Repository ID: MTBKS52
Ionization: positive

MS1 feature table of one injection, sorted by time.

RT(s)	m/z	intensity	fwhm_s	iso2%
986	140.998	1.8e1	5	-
986	561.518	1.7e1	9	-
986	469.925	1.5e1	6	-
986	559.365	1.3e1	4	-
986	559.508	1.2e1	3	-
986	724.659	1.1e1	7	-
986	636.639	4.7e1	7	-
986	593.586	4.1e1	21	-
986	616.583	3.7e1	5	-
986	471.335	2.9e1	5	-
986	539.534	2.8e1	12	-
986	565.552	2.5e1	3	-
986	663.670	2.5e1	3	-
986	508.495	2.2e1	5	-
987	441.308	4.4e1	7	-
987	607.584	3.4e1	4	-
987	675.671	2.5e1	5	-
987	430.916	1.9e1	5	-
987	597.616	1.8e1	9	-
987	681.701	1.6e1	4	-
987	544.478	1.3e1	4	-
987	562.536	4.2e1	19	-
987	141.962	3.9e1	13	-
987	588.555	3.5e1	5	-
987	633.616	2.8e1	6	-
987	670.619	2.0e1	12	-
987	643.595	1.2e1	4	-
988	595.609	2.3e1	4	-
988	535.490	1.7e1	3	-
988	171.151	1.4e1	6	-
988	695.726	1.1e1	5	-
988	596.615	4.7e1	12	-
988	265.968	3.9e1	2	-
988	100.510	1.9e1	9	-
988	667.712	9.4e0	5	-
989	591.557	2.7e1	4	-
989	102.127	2.7e1	19	-
989	714.699	1.7e1	15	-
989	482.462	1.7e1	4	-
989	457.324	1.7e1	3	-
989	821.547	1.3e1	5	-
989	531.377	1.1e1	6	-
989	391.281	1.1e1	6	-
989	575.412	1.0e1	4	-
989	540.549	3.9e1	7	-
989	595.599	3.2e1	4	-
989	621.449	2.6e1	5	-
989	510.495	2.3e1	4	-
989	495.465	1.6e1	5	-
989	734.779	1.2e1	4	-
990	618.608	4.6e1	3	-
990	609.613	2.9e1	18	-
990	678.690	2.6e1	6	-
990	651.661	2.5e1	2	-
990	526.538	2.5e1	7	-
990	534.496	2.4e1	5	-
990	525.535	1.7e1	4	-
990	487.371	1.6e1	6	-
990	602.568	3.5e1	5	-
990	628.580	2.7e1	13	-
990	1200.798	2.2e1	6	-
990	572.517	2.1e1	9	-
990	359.236	1.4e1	5	-
991	644.613	3.9e1	6	-
991	664.665	3.8e1	14	-
991	674.663	3.1e1	3	-
991	656.599	2.1e1	6	-
991	326.871	1.3e1	5	-
991	552.544	4.7e1	4	-
991	576.552	4.4e1	6	-
991	635.636	2.6e1	9	-
991	631.598	2.5e1	14	-
991	672.640	2.1e1	3	-
991	362.930	1.7e1	6	-
991	523.510	1.5e1	6	-
991	140.998	1.4e1	4	-
991	142.991	1.0e1	5	-
992	550.537	5.2e1	6	-
992	582.603	4.7e1	7	-
992	662.645	3.7e1	6	-
992	522.498	3.4e1	17	-
992	548.525	3.2e1	6	-
992	581.590	3.2e1	6	-
992	702.689	2.9e1	5	-
992	660.651	2.9e1	3	-
992	551.527	2.7e1	3	-
992	560.519	2.6e1	4	-
992	663.664	2.5e1	3	-
992	514.541	2.0e1	5	-
992	583.594	1.9e1	5	-
992	535.502	1.7e1	5	-
992	136.023	1.6e1	8	-
992	706.724	1.5e1	4	-
992	533.486	1.5e1	9	-
992	492.453	1.1e1	4	-
992	624.650	3.2e1	5	-
992	597.616	2.3e1	3	-
992	691.693	2.1e1	7	-
992	143.962	2.1e1	7	-
992	716.716	1.9e1	9	-
992	567.353	1.6e1	7	-
993	550.532	4.8e1	16	-
993	554.568	4.1e1	9	-
993	588.547	3.7e1	7	-
993	508.487	2.2e1	13	-
993	569.593	1.9e1	4	-
993	687.656	1.9e1	4	-
993	677.672	1.8e1	6	-
993	559.501	1.7e1	5	-
993	732.747	1.3e1	3	-
993	401.952	1.2e1	4	-
993	530.468	1.2e1	5	-
993	111.524	1.0e1	5	-
993	623.633	2.7e1	10	-
993	589.551	2.4e1	10	-
993	629.577	1.5e1	7	-
993	145.958	1.3e1	3	-
993	105.956	1.2e1	7	-
994	608.616	5.0e1	4	-
994	730.719	1.5e1	4	-
994	650.662	3.2e1	7	-
994	593.596	2.6e1	4	-
994	324.323	1.8e1	2	-
994	675.652	1.6e1	4	-
994	533.473	1.5e1	5	-
994	661.485	1.3e1	3	-
995	616.584	3.5e1	6	-
995	607.601	3.0e1	8	-
995	625.642	2.4e1	4	-
995	139.994	2.1e1	7	-
995	679.707	1.6e1	8	-
995	186.149	1.6e1	4	-
995	498.916	1.1e1	6	-
995	712.691	1.1e1	5	-
995	491.432	9.1e0	4	-
995	229.144	3.6e1	16	-
995	549.519	2.6e1	11	-
995	512.520	2.6e1	9	-
995	565.541	2.5e1	8	-
995	124.090	1.1e1	9	-
996	273.171	4.4e1	6	-
996	630.596	3.6e1	8	-
996	676.673	3.2e1	15	-
996	520.488	2.2e1	9	-
996	526.535	3.5e1	8	-
996	635.641	2.4e1	4	-
996	520.495	2.0e1	7	-
996	515.348	2.0e1	4	-
996	587.540	1.5e1	4	-
996	147.931	9.6e0	8	-
997	622.632	5.0e1	18	-
997	562.533	3.9e1	6	-
997	215.128	3.3e1	7	-
997	496.481	1.8e1	4	-
997	638.660	3.1e1	8	-
997	660.650	3.0e1	8	-
997	690.695	2.4e1	8	-
997	577.555	2.3e1	6	-
997	469.933	2.2e1	9	-
997	586.531	2.2e1	7	-
997	257.140	1.7e1	7	-
997	518.479	1.1e1	6	-
998	638.643	3.5e1	4	-
998	510.502	3.3e1	6	-
998	688.668	2.6e1	9	-
998	498.497	2.5e1	6	-
998	532.483	2.5e1	8	-
998	523.498	2.0e1	5	-
998	714.694	1.8e1	4	-
998	575.412	1.5e1	5	-
999	536.515	3.2e1	3	-
999	540.543	2.8e1	2	-
999	702.694	2.7e1	7	-
999	443.334	2.4e1	4	-
999	355.283	2.0e1	11	-
999	547.497	2.0e1	4	-
999	600.540	1.9e1	5	-
999	645.626	1.7e1	8	-
999	492.454	1.4e1	4	-
999	569.854	1.0e1	4	-
1000	650.652	4.3e1	3	-
1000	441.319	3.8e1	4	-
1000	560.511	3.1e1	9	-
1000	628.576	2.7e1	5	-
1000	626.199	2.2e1	9	-
1000	686.658	2.1e1	5	-
1000	668.629	1.4e1	4	-
1000	498.900	1.3e1	9	-
1000	537.907	1.1e1	4	-
1000	576.542	4.7e1	14	-
1000	662.657	4.5e1	7	-
1000	427.307	2.5e1	7	-
1000	670.624	2.4e1	9	-
1000	572.517	1.7e1	3	-
1000	541.560	1.3e1	9	-
1001	182.192	3.1e1	16	-
1001	690.686	2.7e1	6	-
1001	565.553	2.7e1	7	-
1001	656.613	2.3e1	7	-
1001	637.644	2.0e1	5	-
